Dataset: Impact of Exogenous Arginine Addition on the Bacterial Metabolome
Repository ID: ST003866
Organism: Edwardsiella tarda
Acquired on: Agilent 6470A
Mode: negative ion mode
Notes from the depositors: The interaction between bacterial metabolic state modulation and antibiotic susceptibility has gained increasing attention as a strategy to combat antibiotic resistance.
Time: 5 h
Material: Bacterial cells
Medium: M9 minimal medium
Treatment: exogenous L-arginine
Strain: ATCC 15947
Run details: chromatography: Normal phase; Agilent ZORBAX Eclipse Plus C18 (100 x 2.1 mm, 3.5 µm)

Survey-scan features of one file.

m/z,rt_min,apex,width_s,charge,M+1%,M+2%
410.811,1.31,4.8e5,16,-,-,-
342.824,1.32,1.8e6,11,-,-,-
241.892,1.32,1.0e6,9,-,-,-
159.878,1.32,7.9e5,11,-,-,-
277.876,1.32,7.7e5,12,-,-,-
216.853,1.32,7.6e5,46,-,-,-
344.821,1.32,5.1e5,11,-,-,-
184.895,1.32,4.9e5,12,-,-,-
118.925,1.33,1.4e6,7,-,-,-
251.822,1.33,9.2e5,12,-,-,-
174.040,1.34,7.8e5,5,-,-,-
225.061,1.34,4.9e5,5,-,-,-
187.860,1.35,1.7e6,6,-,-,-
224.826,1.35,1.4e6,5,-,-,-
222.829,1.35,1.3e6,5,-,-,-
189.857,1.35,1.1e6,6,-,-,-
197.889,1.35,8.3e5,8,-,-,-
116.950,1.35,5.3e5,6,-,-,-
119.946,1.35,4.9e5,6,-,-,-
146.965,1.36,2.4e6,8,-,-,-
252.916,1.36,2.0e6,7,-,-,-
207.919,1.36,1.6e6,7,-,-,-
224.921,1.36,1.3e6,7,-,-,-
234.855,1.36,9.1e5,6,-,-,-
214.879,1.36,6.9e5,4,-,-,-
168.006,1.36,6.7e5,6,-,-,-
191.945,1.36,6.4e5,7,-,-,-
243.899,1.36,5.7e5,4,-,-,-
209.918,1.36,4.5e5,7,-,-,-
232.858,1.37,1.2e6,6,-,-,-
242.887,1.37,9.0e5,7,-,-,-
129.974,1.38,9.6e5,9,-,-,-
289.743,1.38,5.0e5,4,-,-,-
214.892,1.38,4.7e5,7,-,-,-
146.045,1.39,1.3e6,5,-,-,-
297.775,1.39,5.9e5,5,-,-,-
118.931,1.39,4.8e5,4,-,-,-
226.801,1.40,3.5e6,6,-,-,-
185.021,1.40,3.1e6,4,-,-,-
316.739,1.40,1.0e6,4,-,-,-
198.839,1.40,9.0e5,6,-,-,-
228.798,1.40,6.7e5,6,-,-,-
215.904,1.41,3.5e6,4,-,-,-
217.901,1.41,2.2e6,4,-,-,-
196.842,1.41,1.4e6,7,-,-,-
213.016,1.41,1.2e6,5,-,-,-
225.933,1.41,9.8e5,4,-,-,-
189.956,1.41,7.8e5,4,-,-,-
253.878,1.41,5.9e5,4,-,-,-
251.881,1.41,5.9e5,4,-,-,-
380.885,1.41,5.3e5,5,-,-,-
208.064,1.42,2.5e6,4,1,7,-
235.962,1.42,2.0e6,4,-,-,-
118.931,1.43,4.7e5,2,-,-,-
341.108,1.45,5.4e5,4,-,-,-
387.114,1.46,5.0e5,4,-,-,-
336.858,1.47,1.9e6,6,1,10,-
173.006,1.47,1.9e6,3,-,-,-
209.902,1.47,1.9e6,5,-,-,-
204.966,1.47,1.8e6,4,-,-,-
269.913,1.47,1.7e6,5,-,-,-
215.936,1.47,1.6e6,4,-,-,-
157.930,1.47,1.6e6,4,-,-,-
164.904,1.47,1.4e6,5,-,-,-
245.855,1.47,1.2e6,4,-,-,-
176.933,1.47,1.1e6,4,-,-,-
365.861,1.47,1.0e6,5,-,-,-
132.966,1.47,9.9e5,6,-,-,-
204.943,1.47,9.2e5,4,-,-,-
287.919,1.47,8.4e5,4,-,-,-
349.867,1.47,6.4e5,4,-,-,-
175.940,1.47,6.4e5,4,-,-,-
367.861,1.47,6.3e5,5,-,-,-
211.899,1.47,6.2e5,5,-,-,-
394.864,1.47,5.3e5,3,-,-,-
214.926,1.47,5.1e5,4,-,-,-
190.977,1.47,4.7e5,10,-,-,-
166.904,1.47,4.6e5,4,-,-,-
199.873,1.48,2.2e6,4,-,-,-
201.870,1.48,1.3e6,4,-,-,-
217.935,1.48,7.2e5,4,-,-,-
404.846,1.48,5.1e5,5,-,-,-
112.998,1.50,8.7e5,71,-,-,-
116.933,1.50,5.7e5,6,-,-,-
542.069,1.51,8.6e5,8,-,-,-
102.018,1.52,7.6e5,6,-,-,-
130.943,1.55,1.8e6,18,-,-,-
211.917,1.55,6.5e5,16,-,-,-
240.910,1.55,5.5e5,24,-,-,-
181.896,1.56,6.2e5,211,-,-,-
140.985,1.58,9.5e5,211,-,-,-
221.946,1.59,3.7e6,95,-,-,-
311.833,1.59,7.1e5,94,-,-,-
114.933,1.60,3.6e6,189,-,-,-
187.873,1.60,1.3e6,15,-,-,-
150.041,1.61,4.6e5,8,-,-,-
134.893,1.62,3.6e6,29,-,-,-
132.922,1.62,2.7e6,24,-,-,-
174.925,1.62,7.3e5,14,-,-,-
261.851,1.63,3.8e6,129,-,-,-
118.926,1.63,2.1e6,169,-,-,-
145.930,1.63,1.2e6,179,1,12,-
183.912,1.63,1.0e6,236,-,-,-
304.947,1.63,8.4e5,9,-,-,-
118.931,1.63,6.3e5,110,-,-,-
262.851,1.63,5.0e5,104,-,-,-
129.935,1.63,4.6e5,24,-,-,-
100.932,1.64,2.3e6,34,-,-,-
116.904,1.64,8.4e5,31,-,-,-
145.922,1.64,7.1e5,14,-,-,-
113.925,1.64,6.2e5,22,-,-,-
163.896,1.66,2.9e6,27,-,-,-
136.890,1.66,1.1e6,25,-,-,-
165.893,1.69,9.2e5,27,-,-,-
113.006,1.71,7.4e5,3,-,-,-
112.961,1.71,5.7e5,2,-,-,-
116.905,1.72,6.6e5,14,-,-,-
257.913,1.73,1.8e6,237,-,-,-
335.891,1.73,6.8e5,197,-,-,-
113.006,1.74,3.5e6,2,-,-,-
265.889,1.76,1.4e6,8,-,-,-
210.883,1.76,1.0e6,8,-,-,-
293.884,1.76,1.0e6,8,-,-,-
197.962,1.76,9.6e5,7,-,-,-
212.881,1.76,8.4e5,8,-,-,-
371.901,1.76,7.7e5,107,-,-,-
259.856,1.76,5.7e5,63,-,-,-
309.901,1.77,3.8e6,7,1,12,-
239.903,1.77,3.5e6,239,-,-,-
283.855,1.77,2.9e6,9,-,-,-
275.918,1.77,1.9e6,13,-,-,-
285.852,1.77,1.8e6,9,-,-,-
351.843,1.77,1.5e6,6,-,-,-
116.932,1.77,8.5e5,7,-,-,-
353.840,1.77,8.4e5,7,-,-,-
154.973,1.77,7.9e5,7,-,-,-
326.903,1.77,7.4e5,18,-,-,-
361.872,1.77,7.3e5,5,-,-,-
353.895,1.77,7.3e5,136,-,-,-
384.935,1.77,6.8e5,5,-,-,-
111.019,1.77,5.5e5,302,-,-,-
267.886,1.77,5.3e5,8,-,-,-
333.838,1.77,5.3e5,7,-,-,-
411.893,1.77,5.2e5,4,-,-,-
335.873,1.77,5.1e5,4,-,-,-
333.877,1.78,1.4e6,5,-,-,-
257.857,1.78,1.1e6,10,-,-,-
343.905,1.78,7.3e5,5,-,-,-
235.933,1.78,5.4e5,5,-,-,-
212.910,1.79,3.4e6,7,-,-,-
255.861,1.79,1.2e6,8,-,-,-
112.992,1.80,3.5e6,5,-,-,-
112.626,1.80,1.6e6,6,-,-,-
113.344,1.80,1.5e6,5,-,-,-
158.990,1.80,1.4e6,8,-,-,-
241.913,1.81,2.7e6,9,-,-,-
213.918,1.81,2.0e6,9,-,-,-
231.884,1.83,2.6e6,11,-,-,-
233.881,1.83,8.4e5,12,-,-,-
277.821,1.84,7.5e5,12,-,-,-
116.951,1.84,7.0e5,41,-,-,-
112.962,1.86,3.4e6,4,-,-,-
112.998,1.86,6.4e5,9,-,-,-
275.824,1.87,2.3e6,12,-,-,-
116.932,1.87,8.6e5,12,-,-,-
273.827,1.87,2.6e6,12,-,-,-
195.810,1.89,3.6e6,16,-,-,-
199.804,1.89,2.1e6,18,-,-,-
112.989,1.90,3.7e6,8,-,-,-
198.936,1.91,9.0e5,196,-,-,-
283.929,1.94,8.0e5,6,-,-,-
301.935,1.94,5.1e5,10,-,-,-
233.946,1.95,3.7e6,6,-,-,-
157.011,1.95,3.2e6,5,1,6,-
188.948,1.95,1.1e6,6,-,-,-
218.982,1.95,8.9e5,6,-,-,-
146.982,1.95,6.1e5,6,-,-,-
350.874,1.95,5.9e5,5,-,-,-
223.917,1.95,5.9e5,7,-,-,-
213.888,1.95,5.6e5,6,-,-,-
231.967,1.95,5.5e5,4,-,-,-
259.871,1.95,4.6e5,6,-,-,-
135.030,1.97,1.5e6,6,-,-,-
112.998,1.99,7.0e5,12,-,-,-
112.982,2.00,1.8e6,11,-,-,-
113.023,2.03,3.2e6,10,1,6,-
111.008,2.03,1.5e6,10,-,-,-
112.016,2.03,1.1e6,7,-,-,-
157.013,2.05,1.5e6,8,-,-,-
191.019,2.07,9.5e5,8,-,-,-
265.048,2.18,2.5e6,8,1,10,-
165.893,2.21,8.9e5,177,-,-,-
112.986,2.34,2.6e6,17,-,-,-
163.896,2.36,2.6e6,178,-,-,-
115.002,2.38,1.5e6,8,-,-,-
112.989,2.39,5.8e5,25,-,-,-
116.951,2.41,6.1e5,9,-,-,-
113.007,2.41,4.7e5,16,-,-,-
116.952,2.47,5.2e5,3,-,-,-
116.905,2.48,5.9e5,2,-,-,-
112.962,2.48,4.6e5,12,-,-,-
282.084,2.51,6.2e5,8,-,-,-
116.952,2.56,4.8e5,5,-,-,-
157.013,2.61,5.1e5,26,-,-,-
117.018,2.63,3.0e6,9,1,5,-
116.952,2.64,4.6e5,3,-,-,-
157.013,2.65,5.1e5,12,-,-,-
116.904,2.68,6.0e5,4,-,-,-
130.050,2.72,7.6e5,12,-,-,-
134.864,2.92,3.6e6,171,-,-,-
116.952,2.97,5.1e5,8,-,-,-
116.921,3.10,1.0e6,1,-,-,-
169.013,3.14,5.5e5,14,-,-,-
116.905,3.31,5.2e5,5,-,-,-
282.084,3.42,1.0e6,11,-,-,-
267.073,3.43,7.7e5,17,1,11,-
261.892,3.68,5.3e5,16,-,-,-
102.018,3.85,7.7e5,11,-,-,-
116.951,3.88,4.6e5,3,-,-,-
116.905,4.07,4.9e5,2,-,-,-
255.822,4.08,1.6e6,158,-,-,-
116.921,4.08,9.6e5,1,-,-,-
116.950,4.09,4.6e5,11,-,-,-
257.819,4.17,1.5e6,158,-,-,-
259.816,4.17,5.4e5,144,-,-,-
267.848,4.17,8.7e5,167,-,-,-
105.018,4.32,3.6e6,123,-,-,-
135.029,4.32,9.7e5,66,-,-,-
173.006,4.37,4.5e5,100,-,-,-
116.904,4.48,4.5e5,9,-,-,-
221.842,4.49,6.0e5,167,-,-,-
153.867,4.52,8.6e5,176,-,-,-
155.864,4.57,5.4e5,176,-,-,-
141.018,4.63,5.8e5,2,-,-,-
141.018,4.69,5.7e5,3,-,-,-
112.998,4.72,8.1e5,197,-,-,-
750.271,4.74,5.0e5,4,1,35,-
112.986,4.75,1.7e6,11,-,-,-
146.965,4.76,5.6e5,122,-,-,-
126.030,4.78,1.7e6,345,-,-,-
102.956,4.78,1.5e6,170,-,-,-
222.040,4.78,6.8e5,5,1,14,-
104.953,4.78,6.5e5,87,-,-,-
141.018,4.78,5.5e5,12,-,-,-
129.975,4.78,6.0e5,13,-,-,-
248.960,4.79,1.1e6,23,-,-,-
560.145,4.80,1.7e6,6,2,44,-
817.731,4.80,9.2e5,6,2,65,-
438.565,4.81,5.0e5,5,2,31,-
461.593,4.82,1.2e6,4,2,39,-
450.079,4.82,1.1e6,5,2,41,-
458.077,4.82,6.2e5,6,2,38,-
484.596,4.82,5.5e5,4,2,40,-
736.704,4.83,8.4e5,5,2,66,-
1272.872,4.84,6.8e5,5,2,110,-
929.242,4.84,6.7e5,6,2,71,-
1110.819,4.85,2.5e6,6,2,100,-
1191.845,4.85,1.8e6,4,2,101,-
620.597,4.85,1.8e6,4,2,44,-
501.588,4.85,1.1e6,5,2,38,-
595.663,4.85,1.0e6,6,2,47,-
1303.358,4.85,9.8e5,6,2,98,-
572.114,4.85,4.6e5,6,-,-,-
1029.793,4.86,3.5e6,5,2,86,-
595.142,4.86,6.9e5,4,-,-,-
1040.784,4.86,6.6e5,5,2,90,-
1161.361,4.87,1.8e6,3,2,90,-
767.218,4.87,1.7e6,6,2,55,-
1141.304,4.87,1.2e6,5,2,101,-
1222.331,4.87,1.2e6,6,2,109,-
959.757,4.87,7.7e5,6,2,101,-
797.703,4.87,5.9e5,5,2,124,-
265.083,4.87,4.8e5,4,-,-,-
786.712,4.88,3.8e6,5,2,69,-
1060.277,4.88,1.2e6,5,2,84,-
785.207,4.88,1.2e6,6,2,60,-
878.730,4.88,1.1e6,6,2,83,-
782.683,4.88,1.0e6,6,2,99,-
871.247,4.89,1.5e6,5,2,83,-
707.196,4.89,1.0e6,6,2,65,-
848.248,4.89,5.1e5,4,2,53,-
189.057,4.89,4.7e5,5,-,-,-
790.220,4.90,3.5e6,5,2,66,-
732.261,4.90,2.7e6,4,1,30,11
709.194,4.90,2.5e6,5,2,55,-
222.063,4.90,1.5e6,4,-,-,-
979.252,4.90,1.4e6,4,2,68,-
1241.854,4.90,1.3e6,4,2,97,-
353.121,4.90,1.2e6,4,-,-,-
1211.365,4.90,8.3e5,2,2,105,-
704.179,4.90,7.6e5,4,2,60,-
701.655,4.90,6.7e5,4,2,75,-
952.273,4.90,6.7e5,5,2,90,-
1322.881,4.90,5.7e5,4,2,141,-
490.194,4.90,4.9e5,5,-,-,-
394.125,4.92,3.0e6,4,1,20,-
354.105,4.92,1.6e6,4,1,16,-
1160.827,4.92,1.6e6,4,2,96,-
1130.342,4.92,1.6e6,4,2,90,-
626.169,4.92,9.1e5,5,2,53,-
662.243,4.92,9.0e5,4,1,30,-
686.190,4.92,8.0e5,4,2,61,-
1373.389,4.92,7.3e5,4,1,65,-
445.573,4.92,7.2e5,5,2,30,-
1027.303,4.92,6.2e5,4,1,50,-
641.219,4.92,5.4e5,9,-,-,-
968.288,4.93,3.5e6,5,2,78,-
1049.316,4.93,2.5e6,4,2,89,-
1079.801,4.93,1.8e6,4,-,-,-
342.080,4.93,4.5e5,4,-,-,-
887.262,4.94,2.9e6,6,2,74,-
545.150,4.95,3.5e6,4,1,26,6
998.774,4.95,1.2e6,5,-,-,-
567.132,4.95,8.5e5,4,-,-,-
433.568,4.95,7.2e5,6,2,30,-
898.253,4.95,5.3e5,5,2,73,-
806.235,4.96,4.0e6,6,2,63,-
647.232,4.96,2.6e6,6,1,31,-
665.243,4.96,2.0e6,6,1,32,-
112.039,4.96,1.1e6,4,-,-,-
917.748,4.96,9.5e5,5,-,-,-
817.226,4.96,8.3e5,5,-,-,-
999.272,4.96,7.0e5,4,-,-,-
736.198,4.96,5.6e5,4,-,-,-
185.006,4.96,4.7e5,25,-,-,-
1203.426,4.97,3.2e6,4,2,121,-
725.208,4.97,2.4e6,6,2,62,-
132.549,4.97,8.0e5,4,-,-,-
132.494,4.97,7.1e5,4,-,-,-
132.605,4.97,4.8e5,4,-,-,-
679.258,4.98,1.8e6,5,1,32,11
522.598,4.98,1.4e6,5,2,37,-
783.281,4.98,6.9e5,4,1,38,-
652.211,4.98,4.6e5,5,1,28,-
144.991,4.99,2.0e6,58,-,-,-
752.227,4.99,1.7e6,4,1,34,11
134.827,4.99,1.4e6,2,-,-,-
567.153,4.99,1.1e6,5,2,55,-
646.260,4.99,8.6e5,4,1,25,-
601.201,5.00,1.9e6,5,1,27,-
382.550,5.01,5.2e5,13,-,-,-
1263.402,5.02,1.7e6,5,2,107,-
1205.936,5.02,7.0e5,4,2,119,-
645.765,5.02,6.8e5,5,-,-,-
686.142,5.02,5.8e5,7,-,-,-
1475.530,5.02,5.2e5,4,2,94,-
544.225,5.02,5.0e5,5,-,-,-
134.995,5.03,3.9e6,4,-,-,-
303.485,5.03,3.1e6,4,-,-,-
303.360,5.03,2.9e6,4,-,-,-
1232.411,5.03,2.8e6,5,2,114,-
303.610,5.03,2.0e6,4,-,-,-
135.050,5.03,1.7e6,4,-,-,-
1239.891,5.03,1.5e6,5,2,178,-
136.104,5.03,1.4e6,5,-,-,-
136.049,5.03,1.3e6,4,-,-,-
303.735,5.03,1.0e6,4,-,-,-
1269.412,5.03,9.8e5,5,2,106,-
303.371,5.03,9.7e5,5,-,-,-
303.496,5.03,9.2e5,5,-,-,-
136.160,5.03,9.0e5,4,-,-,-
815.952,5.03,8.6e5,5,3,125,-
1214.278,5.03,8.6e5,5,3,133,-
1219.431,5.03,7.5e5,3,-,-,-
1215.110,5.03,6.8e5,4,-,-,-
1215.078,5.03,6.6e5,4,-,-,-
303.622,5.03,6.2e5,5,-,-,-
1215.208,5.03,6.0e5,5,-,-,-
1219.184,5.03,5.3e5,4,2,127,-
563.102,5.03,4.7e5,5,-,-,-
303.860,5.03,4.6e5,4,-,-,-
1213.184,5.04,1.1e6,3,2,131,-
1243.402,5.04,6.1e5,5,2,96,-
590.771,5.04,5.6e5,5,2,57,-
1213.227,5.04,5.4e5,5,-,-,-
141.018,5.05,5.3e5,36,-,-,-
540.597,5.05,5.3e5,6,2,49,-
547.062,5.05,4.9e5,4,2,36,-
1496.047,5.06,2.6e6,4,2,142,-
1213.524,5.06,1.1e6,4,-,-,-
997.028,5.06,9.4e5,4,3,125,-
107.049,5.07,1.3e6,8,-,-,-
535.084,5.07,6.0e5,13,-,-,-
324.167,5.07,5.9e5,4,-,-,-
424.110,5.08,2.1e6,7,1,17,-
942.358,5.08,1.6e6,4,1,40,-
247.022,5.08,1.3e6,9,-,-,-
194.045,5.08,1.3e6,8,-,-,-
920.876,5.08,8.2e5,4,1,21,-
459.683,5.08,8.0e5,4,2,34,-
611.258,5.08,5.9e5,4,-,-,-
1390.990,5.08,5.3e5,3,2,101,-
739.277,5.09,2.1e6,4,1,34,-
698.774,5.09,2.1e6,4,2,67,-
517.600,5.09,4.8e5,4,-,-,-
1011.033,5.10,3.4e6,4,3,147,-
376.087,5.10,2.4e6,5,1,13,-
444.075,5.10,6.5e5,5,-,-,-
1018.359,5.10,6.1e5,4,3,145,-
392.146,5.10,5.9e5,4,-,-,-
